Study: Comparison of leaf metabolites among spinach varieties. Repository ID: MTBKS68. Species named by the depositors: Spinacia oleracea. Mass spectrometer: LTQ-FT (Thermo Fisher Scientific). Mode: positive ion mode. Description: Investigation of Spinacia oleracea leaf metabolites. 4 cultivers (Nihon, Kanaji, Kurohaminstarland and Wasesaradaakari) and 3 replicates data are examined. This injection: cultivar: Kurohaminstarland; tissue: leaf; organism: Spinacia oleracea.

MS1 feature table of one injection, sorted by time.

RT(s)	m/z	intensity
1205	402.116	4.2e4
1205	536.270	3.7e4
1205	441.602	3.2e4
1205	820.251	1.9e4
1205	394.333	1.8e4
1207	142.097	2.4e4
1207	376.042	2.0e4
1207	1495.721	1.4e4
1209	658.181	4.0e4
1209	379.038	2.6e4
1209	391.284	1.2e4
1213	269.138	1.6e4
1215	810.433	8.4e3
1215	1120.725	6.8e3
1215	294.264	5.9e3
1218	983.032	2.5e4
1218	198.185	1.2e4
1220	266.232	4.3e4
1220	591.171	1.6e4
1223	670.291	3.6e4
1223	224.185	1.6e4
1225	445.134	5.4e4
1225	425.092	3.5e4
1225	833.234	1.8e4
1225	607.186	1.2e4
1225	413.107	7.6e3
1227	484.184	4.7e4
1227	751.214	1.8e4
1227	1102.699	1.8e4
1227	462.160	1.7e4
1227	810.399	1.6e4
1232	656.218	4.4e4
1236	519.243	4.1e4
1236	769.276	4.0e4
1236	536.270	3.9e4
1238	884.397	4.8e4
1238	885.398	4.5e4
1238	236.184	2.9e4
1238	143.118	7.3e3
1240	540.612	3.0e4
1240	593.244	2.6e4
1240	679.228	2.6e4
1240	378.041	1.8e4
1240	612.208	1.7e4
1240	360.107	1.5e4
1240	378.026	1.1e4
1243	266.232	4.1e4
1243	519.215	1.2e4
1243	394.340	1.0e4
1243	378.043	6.3e3
1246	493.192	3.2e4
1246	488.176	2.0e4
1246	1273.307	1.3e4
1248	471.149	3.5e4
1248	266.228	6.0e3
1250	142.097	2.6e4
1252	1003.404	5.2e4
1252	509.092	4.3e4
1252	656.218	3.8e4
1252	483.207	2.2e4
1252	500.233	2.0e4
1252	469.353	1.8e4
1252	235.182	1.4e4
1252	376.031	1.4e4
1252	188.019	6.2e3
1254	236.184	3.3e4
1254	942.415	3.2e4
1254	631.223	2.5e4
1254	613.212	5.2e3
1256	1495.700	1.3e4
1256	324.207	7.9e3
1259	668.276	5.2e4
1259	218.102	2.4e4
1259	810.433	8.7e3
1261	803.203	1.9e4
1261	467.610	1.8e4
1266	627.156	5.1e4
1266	649.234	4.1e4
1266	1009.282	4.1e4
1268	1119.725	1.8e4
1268	202.089	1.7e4
1270	785.249	2.6e4
1270	589.191	1.9e4
1270	1110.713	1.2e4
1273	540.946	2.4e4
1273	1110.427	2.1e4
1273	810.379	1.3e4
1275	483.132	2.8e4
1275	541.281	1.1e4
1277	994.189	5.4e4
1277	872.282	5.1e4
1277	837.193	4.2e4
1277	965.163	2.9e4
1277	1110.570	2.2e4
1277	224.185	1.7e4
1277	249.206	1.6e4
1279	266.232	4.0e4
1279	236.184	3.8e4
1279	376.044	2.0e4
1283	983.689	5.5e4
1283	972.678	4.7e4
1283	1136.472	3.5e4
1283	983.438	1.8e4
1283	969.223	1.5e4
1284	1292.236	4.7e4
1287	295.092	5.4e4
1287	593.244	5.0e4
1287	1131.236	4.9e4
1287	610.271	3.0e4
1287	142.097	2.9e4
1287	679.182	2.1e4
1287	376.030	1.9e4
1287	969.475	1.4e4
1289	1029.766	5.3e4
1289	649.246	4.9e4
1289	1234.920	3.0e4
1293	1249.554	3.6e4
1293	937.371	3.4e4
1293	540.947	2.4e4
1293	937.618	2.2e4
1293	609.265	1.6e4
1295	949.171	3.0e4
1297	1234.882	5.0e4
1297	966.288	4.6e4
1297	142.097	2.7e4
1297	969.243	1.1e4
1299	637.213	5.4e4
1299	672.249	5.2e4
1299	382.029	9.9e3
1302	979.219	3.6e4
1302	612.208	2.2e4
1302	249.206	2.0e4
1302	1495.707	1.8e4
1303	926.612	4.9e4
1303	482.326	4.6e4
1303	519.207	4.6e4
1303	347.221	4.2e4
1303	1090.593	3.1e4
1305	631.223	4.2e4
1305	235.182	1.3e4
1309	474.632	4.2e4
1311	514.621	3.4e4
1311	771.271	3.3e4
1311	817.218	3.1e4
1313	649.233	4.7e4
1318	1069.339	2.6e4
1318	486.200	1.8e4
1318	198.185	1.1e4
1320	451.163	4.8e4
1320	979.322	3.3e4
1320	379.038	2.5e4
1320	445.294	1.1e4
1322	489.622	5.4e4
1322	529.626	4.2e4
1322	236.184	3.2e4
1322	509.112	3.0e4
1322	501.124	2.2e4
1322	489.649	1.4e4
1325	932.319	1.2e4
1327	377.041	4.3e4
1327	491.300	1.8e4
1327	492.303	9.8e3
1327	143.118	6.2e3
1330	266.232	5.1e4
1330	695.363	3.4e4
1330	249.206	1.7e4
1330	610.211	1.2e4
1331	811.919	1.8e4
1333	252.086	4.9e4
1333	429.175	2.1e4
1333	509.310	1.0e4
1333	855.364	9.3e3
1335	641.170	2.5e4
1335	810.433	6.4e3
1337	609.217	3.7e4
1337	935.245	2.9e4
1337	637.212	1.3e4
1337	401.592	6.9e3
1337	609.299	5.4e3
1339	377.041	4.2e4
1339	469.353	2.0e4
1339	304.641	4.4e3
1341	709.271	1.8e4
1341	803.235	1.1e4
1344	207.159	7.2e3
1346	810.379	1.1e4
1346	267.236	6.6e3
1348	650.265	5.3e4
1348	425.092	3.0e4
1348	198.185	1.3e4
1348	394.343	1.1e4
1351	619.202	3.8e4
1351	224.185	1.5e4
1353	633.238	3.6e4
1353	379.038	3.0e4
1353	649.233	2.5e4
1353	701.395	1.6e4
1353	666.260	1.5e4
1353	677.134	1.5e4
1355	142.097	2.4e4
1358	266.232	4.3e4
1358	546.131	3.7e4
1358	1118.721	3.2e4
1362	378.030	1.3e4
1365	579.207	4.6e4
1365	294.596	3.5e4
1365	249.206	1.7e4
1365	188.019	8.2e3
1365	266.228	5.2e3
1367	827.406	4.7e4
1367	680.777	3.6e4
1367	841.422	3.4e4
1367	1119.520	3.1e4
1367	677.353	2.7e4
1367	973.464	2.3e4
1367	660.264	1.8e4
1367	1495.712	1.3e4
1367	394.339	1.2e4
1371	839.369	3.3e4
1371	751.389	3.1e4
1371	622.212	3.0e4
1371	142.098	2.2e4
1371	376.029	2.0e4
1371	665.389	1.1e4
1373	224.185	1.5e4
1373	469.353	1.4e4
1375	380.032	5.5e4
1378	611.232	1.1e4
1378	609.201	1.0e4
1378	841.316	7.2e3
1380	281.065	3.1e4
1380	541.281	1.4e4
1380	1120.726	9.2e3
1380	143.118	8.4e3
1385	1177.489	2.6e4
1385	195.088	7.4e3
1387	269.138	3.1e4
1389	592.202	3.7e4
1389	142.097	2.5e4
1389	188.019	8.4e3
1392	521.092	3.3e4
1392	665.389	3.1e4
1394	633.238	1.7e4
1394	394.345	9.7e3
1396	696.367	3.9e4
1396	841.422	3.4e4
1396	677.353	3.2e4
1396	987.479	2.5e4
1396	933.454	2.4e4
1396	308.124	2.2e4
1396	224.185	1.5e4
1396	291.092	8.5e3
1398	266.232	4.4e4
1398	951.445	1.0e4
1400	189.018	5.7e3
1402	578.150	2.9e4
1402	889.339	1.5e4
1402	320.552	1.0e4
1405	142.098	2.7e4
1405	950.445	2.2e4
1405	810.901	5.5e3
1407	839.335	2.0e4
1407	607.264	5.5e3
1409	855.401	4.4e4
1409	837.391	3.1e4
1409	811.919	1.6e4
1409	855.364	6.3e3
1412	377.041	4.6e4
1412	540.946	2.7e4
1412	469.353	2.1e4
1412	626.244	1.4e4
1412	609.264	1.3e4
1412	198.185	1.2e4
1412	391.284	1.0e4
1412	143.118	7.0e3
1414	236.184	3.7e4
1414	423.608	2.6e4
1414	695.292	1.1e4
1414	609.299	6.9e3
1416	423.604	4.5e4
1416	609.218	3.8e4
1416	463.604	3.6e4
1416	142.097	2.7e4
1416	423.621	2.2e4
1416	423.625	1.7e4
1416	249.206	1.5e4
1416	610.211	1.1e4
1416	435.103	8.6e3
1419	493.316	4.4e4
1419	1083.354	3.0e4
1419	1120.728	9.7e3
1419	509.117	8.5e3
1419	188.019	8.4e3
1419	188.021	4.5e3
1421	266.233	4.7e4
1421	236.184	3.2e4
1421	224.185	1.8e4
1421	770.265	1.7e4
1423	459.310	4.1e4
1423	249.206	1.5e4
1423	987.442	1.1e4
1425	788.276	2.7e4
1425	612.123	2.1e4
1425	394.329	9.7e3
1427	266.232	4.1e4
1427	324.207	7.5e3
1429	250.552	1.8e4
1429	1495.701	1.2e4
1434	815.276	2.7e4
1434	653.634	1.6e4
1434	947.296	6.5e3
1434	979.900	4.4e3
1436	527.076	2.9e4
1436	1015.198	2.8e4
1436	366.176	2.4e4
1436	865.140	2.4e4
1436	356.097	2.3e4
1436	339.071	2.0e4
1436	378.557	1.3e4
1436	1148.476	1.1e4
1436	1034.171	1.1e4
1436	1032.165	7.0e3
1438	696.107	3.7e4
1438	677.134	2.8e4
1438	485.107	2.2e4
1438	475.043	9.2e3
1438	239.212	5.1e3
1441	715.081	5.4e4
1441	377.041	4.6e4
1441	947.344	4.6e4
1443	853.385	5.3e4
1443	266.232	4.1e4
1443	509.128	3.1e4
1443	653.299	1.7e4
1443	459.071	1.7e4
1443	699.104	1.7e4
1443	1053.144	1.5e4
1443	464.050	1.4e4
1443	696.166	9.5e3
1443	694.135	9.4e3
1443	380.036	7.6e3
1443	207.159	6.4e3
1446	979.446	3.1e4
1446	980.950	8.9e3
1446	609.258	7.9e3
1448	817.218	3.0e4
1448	1323.580	9.2e3
1450	142.097	2.3e4
1450	189.018	5.0e3
1452	612.207	1.2e4
1455	810.399	1.4e4
1455	633.716	1.2e4
1457	378.031	1.8e4
1457	469.354	1.5e4
1457	810.377	1.1e4
1460	540.946	3.3e4
1460	224.185	1.7e4
1460	609.264	1.2e4
1460	649.233	8.6e3
1463	803.132	3.4e4
1463	236.184	3.1e4
1463	174.371	1.4e4
1463	609.299	6.7e3
1465	1062.235	3.5e4
1465	1071.967	1.8e4
1465	522.608	1.7e4
1465	262.052	1.7e4
1465	174.369	1.0e4
1467	261.558	5.1e4
1467	261.556	5.1e4
1467	1064.182	2.3e4
1467	394.344	1.4e4
1468	262.058	1.6e4
1468	174.369	1.2e4
1468	522.588	1.1e4
1470	261.550	5.0e4
1470	377.041	4.4e4
1470	142.097	2.5e4
1470	261.547	1.0e4
1473	542.081	4.1e4
1473	1131.381	2.7e4
1473	1071.465	1.6e4
1475	541.280	1.6e4
1476	236.184	3.2e4
1476	609.263	1.0e4
1478	142.097	1.8e4
1480	451.163	5.0e4
1480	266.232	3.7e4
1480	249.206	1.6e4
1483	677.281	1.8e4
1486	649.233	2.7e4
1490	1118.721	2.7e4
1490	609.264	1.1e4
1492	142.097	2.2e4
1493	236.184	3.0e4
1493	249.206	1.2e4
1493	810.934	7.4e3
1493	1103.700	5.2e3
1495	339.649	4.4e4
1495	696.324	2.4e4
